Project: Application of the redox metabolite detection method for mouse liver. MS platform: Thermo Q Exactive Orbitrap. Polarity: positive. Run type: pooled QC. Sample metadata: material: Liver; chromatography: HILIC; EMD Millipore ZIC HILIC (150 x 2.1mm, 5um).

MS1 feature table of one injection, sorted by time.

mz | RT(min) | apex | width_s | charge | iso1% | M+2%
256.073 | 2.79 | 1.5e5 | 33 | - | - | -
768.704 | 2.82 | 4.1e4 | 21 | - | - | -
269.095 | 2.84 | 1.3e5 | 17 | - | - | -
295.165 | 2.84 | 4.7e4 | 23 | - | - | -
402.131 | 2.87 | 2.4e5 | 20 | 1 | 20 | 33
130.086 | 2.87 | 2.2e5 | 17 | - | - | -
170.045 | 2.87 | 2.1e5 | 17 | - | - | -
294.140 | 2.87 | 1.9e5 | 14 | - | - | -
89.060 | 2.87 | 1.8e5 | 20 | - | - | -
125.071 | 2.87 | 1.6e5 | 82 | - | - | -
270.315 | 2.87 | 1.5e5 | 35 | - | - | -
188.055 | 2.87 | 1.2e5 | 20 | - | - | -
127.050 | 2.87 | 1.0e5 | 11 | - | - | -
196.154 | 2.87 | 8.9e4 | 17 | - | - | -
217.057 | 2.87 | 6.1e4 | 11 | - | - | -
169.170 | 2.87 | 5.5e4 | 143 | - | - | -
115.112 | 2.87 | 4.8e4 | 33 | - | - | -
251.123 | 2.89 | 1.1e5 | 18 | - | - | -
258.070 | 2.89 | 5.7e4 | 33 | - | - | -
601.522 | 2.89 | 4.7e4 | 52 | - | - | -
449.294 | 2.89 | 4.1e4 | 18 | - | - | -
705.583 | 2.89 | 4.0e4 | 11 | - | - | -
217.154 | 2.92 | 5.8e4 | 24 | - | - | -
144.102 | 2.94 | 4.8e4 | 24 | - | - | -
397.152 | 2.94 | 4.7e4 | 17 | - | - | -
143.081 | 2.94 | 3.9e4 | 14 | - | - | -
298.096 | 2.97 | 1.3e5 | 15 | - | - | -
206.066 | 2.97 | 5.3e4 | 39 | - | - | -
195.102 | 2.97 | 5.2e4 | 24 | - | - | -
72.081 | 2.97 | 3.8e4 | 14 | - | - | -
268.175 | 2.99 | 4.2e4 | 14 | - | - | -
829.553 | 2.99 | 3.4e4 | 11 | - | - | -
333.299 | 2.99 | 3.0e4 | 11 | - | - | -
931.851 | 3.02 | 9.8e4 | 66 | - | - | -
190.050 | 3.02 | 7.0e4 | 20 | - | - | -
928.831 | 3.02 | 6.3e4 | 54 | - | - | -
308.952 | 3.02 | 4.3e4 | 20 | - | - | -
185.201 | 3.02 | 3.6e4 | 11 | - | - | -
489.359 | 3.02 | 3.6e4 | 8 | - | - | -
358.979 | 3.04 | 1.2e5 | 23 | - | - | -
